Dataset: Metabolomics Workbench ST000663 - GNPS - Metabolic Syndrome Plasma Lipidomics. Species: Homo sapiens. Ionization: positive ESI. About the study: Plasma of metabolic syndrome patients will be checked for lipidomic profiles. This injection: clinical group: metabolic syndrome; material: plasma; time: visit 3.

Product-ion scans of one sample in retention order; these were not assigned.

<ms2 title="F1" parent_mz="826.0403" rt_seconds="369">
<mz_values>184.0706 478.3192 478.3411 479.3578 550.3195 551.3436 623.4904 697.4128 697.9233 712.2521 767.5797 767.6031 806.5554 826.0424</mz_values>
<intensity_values>2.4 6.3 6.3 4.0 12.6 5.1 4.4 7.2 10.5 2.9 2.3 2.3 3.1 100.0</intensity_values>
</ms2>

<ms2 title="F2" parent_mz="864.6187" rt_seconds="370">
<mz_values>184.0735 522.5212 540.5353 806.5646 864.6118</mz_values>
<intensity_values>12.9 2.5 3.4 100.0 17.7</intensity_values>
</ms2>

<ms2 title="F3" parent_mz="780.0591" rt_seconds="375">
<mz_values>184.0722 185.0755 758.5620 759.5645 760.5674</mz_values>
<intensity_values>71.5 6.6 88.6 100.0 24.9</intensity_values>
</ms2>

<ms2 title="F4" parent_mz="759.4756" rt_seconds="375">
<mz_values>86.0976 124.9998 184.0728 185.0755 757.1263</mz_values>
<intensity_values>2.7 6.9 100.0 24.9 6.1</intensity_values>
</ms2>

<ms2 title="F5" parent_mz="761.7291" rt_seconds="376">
<mz_values>124.9996 184.0732 185.0759 186.0775 187.0794 759.1261</mz_values>
<intensity_values>3.1 100.0 42.8 32.5 4.1 5.0</intensity_values>
</ms2>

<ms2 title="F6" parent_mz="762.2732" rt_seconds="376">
<mz_values>86.0966 125.0013 184.0727 185.0763 186.0768 187.0823</mz_values>
<intensity_values>2.7 5.5 100.0 35.8 30.4 4.9</intensity_values>
</ms2>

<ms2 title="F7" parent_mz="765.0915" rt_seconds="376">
<mz_values>579.5312 623.4990 624.5038</mz_values>
<intensity_values>18.6 100.0 4.9</intensity_values>
</ms2>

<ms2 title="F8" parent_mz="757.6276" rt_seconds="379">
<mz_values>124.9973 184.0732 185.0760 756.1138</mz_values>
<intensity_values>3.0 100.0 7.4 2.2</intensity_values>
</ms2>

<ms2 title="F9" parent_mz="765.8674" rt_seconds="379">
<mz_values>579.5304 580.5339 623.4991 624.5031</mz_values>
<intensity_values>5.1 47.7 6.6 100.0</intensity_values>
</ms2>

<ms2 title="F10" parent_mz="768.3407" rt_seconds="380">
<mz_values>184.0727 185.0755 579.5309 758.5656 759.5688 760.5723</mz_values>
<intensity_values>31.7 4.4 16.9 62.0 100.0 55.7</intensity_values>
</ms2>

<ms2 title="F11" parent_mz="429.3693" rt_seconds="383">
<mz_values>163.1115 165.0891 177.0886 201.1259 222.7909 222.8963 227.1736 289.2131</mz_values>
<intensity_values>6.1 100.0 63.9 13.6 21.5 21.5 43.4 8.2</intensity_values>
</ms2>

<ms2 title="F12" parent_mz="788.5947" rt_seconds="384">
<mz_values>184.0729 185.0749 186.0776 187.0819 784.5793 784.6011 785.5790 786.0464 788.5920</mz_values>
<intensity_values>12.5 6.0 6.0 0.9 1.1 0.9 1.2 0.8 100.0</intensity_values>
</ms2>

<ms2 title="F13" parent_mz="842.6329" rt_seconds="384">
<mz_values>184.0733 784.5786 842.6253</mz_values>
<intensity_values>16.0 100.0 40.5</intensity_values>
</ms2>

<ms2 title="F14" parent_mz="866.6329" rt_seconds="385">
<mz_values>184.0727 528.3567 610.3429 806.5684 808.5833</mz_values>
<intensity_values>14.6 4.9 6.0 7.8 100.0</intensity_values>
</ms2>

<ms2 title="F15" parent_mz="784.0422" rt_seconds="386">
<mz_values>124.9998 184.0728 185.0762 782.0594</mz_values>
<intensity_values>2.9 100.0 2.6 3.3</intensity_values>
</ms2>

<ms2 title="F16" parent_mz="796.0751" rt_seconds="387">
<mz_values>184.0722 185.0753 579.5334 606.5434 623.4982 747.4930 748.5017 784.5826 785.5894 786.5837 787.5881 788.5953 790.5663 796.0731</mz_values>
<intensity_values>100.0 9.9 70.5 9.2 10.2 19.2 6.4 98.5 50.7 27.1 26.3 12.8 15.1 11.4</intensity_values>
</ms2>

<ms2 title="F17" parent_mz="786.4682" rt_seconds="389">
<mz_values>86.0978 125.0000 184.0733 185.0760 186.0770 784.0600</mz_values>
<intensity_values>2.1 3.6 100.0 24.0 7.3 2.8</intensity_values>
</ms2>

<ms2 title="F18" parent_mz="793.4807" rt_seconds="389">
<mz_values>184.0728 784.5822 785.5845</mz_values>
<intensity_values>21.0 100.0 5.5</intensity_values>
</ms2>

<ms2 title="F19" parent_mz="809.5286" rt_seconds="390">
<mz_values>124.9996 184.0729 185.0760 806.9952</mz_values>
<intensity_values>3.3 100.0 12.1 3.3</intensity_values>
</ms2>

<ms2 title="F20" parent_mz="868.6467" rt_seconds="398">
<mz_values>184.0746 767.5678 810.5945 810.6700 824.5549 868.6367</mz_values>
<intensity_values>22.3 2.0 100.0 2.8 3.5 26.4</intensity_values>
</ms2>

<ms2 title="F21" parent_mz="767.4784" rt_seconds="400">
<mz_values>124.9992 184.0720 185.0774 342.3083 496.3317 504.3411 577.5167 625.5078 626.5171 757.5987 757.6297 760.5790 761.5674</mz_values>
<intensity_values>2.3 43.5 3.7 2.6 3.3 3.3 2.2 14.6 100.0 2.5 2.3 32.2 2.3</intensity_values>
</ms2>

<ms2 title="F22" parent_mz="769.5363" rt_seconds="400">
<mz_values>184.0726 185.0753 760.5792 761.5828</mz_values>
<intensity_values>37.7 2.9 100.0 17.2</intensity_values>
</ms2>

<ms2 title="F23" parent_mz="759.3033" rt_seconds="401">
<mz_values>124.9998 184.0729 185.0760 740.6047</mz_values>
<intensity_values>4.5 100.0 12.1 2.9</intensity_values>
</ms2>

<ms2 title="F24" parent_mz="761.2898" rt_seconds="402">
<mz_values>86.0976 124.9996 184.0725 185.0750 758.1353</mz_values>
<intensity_values>3.2 6.1 100.0 4.9 3.6</intensity_values>
</ms2>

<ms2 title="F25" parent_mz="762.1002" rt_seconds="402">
<mz_values>86.0975 124.9997 184.0726 185.0756 759.1326</mz_values>
<intensity_values>3.6 7.7 100.0 29.4 5.0</intensity_values>
</ms2>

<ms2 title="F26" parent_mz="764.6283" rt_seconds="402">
<mz_values>184.0723 185.0750 186.0776 187.0797 579.5337</mz_values>
<intensity_values>100.0 41.0 48.4 10.4 47.9</intensity_values>
</ms2>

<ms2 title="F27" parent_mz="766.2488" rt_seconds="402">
<mz_values>184.0750 185.0733 186.0783 187.0737 580.5348 581.5330 582.5391 625.5198</mz_values>
<intensity_values>52.1 20.2 18.7 9.8 52.9 9.9 7.4 100.0</intensity_values>
</ms2>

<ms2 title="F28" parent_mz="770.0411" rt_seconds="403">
<mz_values>124.9989 184.0726 185.0759 628.5357 760.5814 761.5831 762.5844 767.1224</mz_values>
<intensity_values>2.5 85.0 9.3 3.0 96.3 100.0 7.3 2.0</intensity_values>
</ms2>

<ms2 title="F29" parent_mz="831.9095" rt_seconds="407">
<mz_values>184.0727 185.0742 810.5938 811.5978</mz_values>
<intensity_values>49.2 3.2 100.0 98.0</intensity_values>
</ms2>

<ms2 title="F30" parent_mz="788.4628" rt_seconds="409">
<mz_values>124.9997 184.0727 185.0753 186.0769</mz_values>
<intensity_values>4.6 100.0 21.8 5.8</intensity_values>
</ms2>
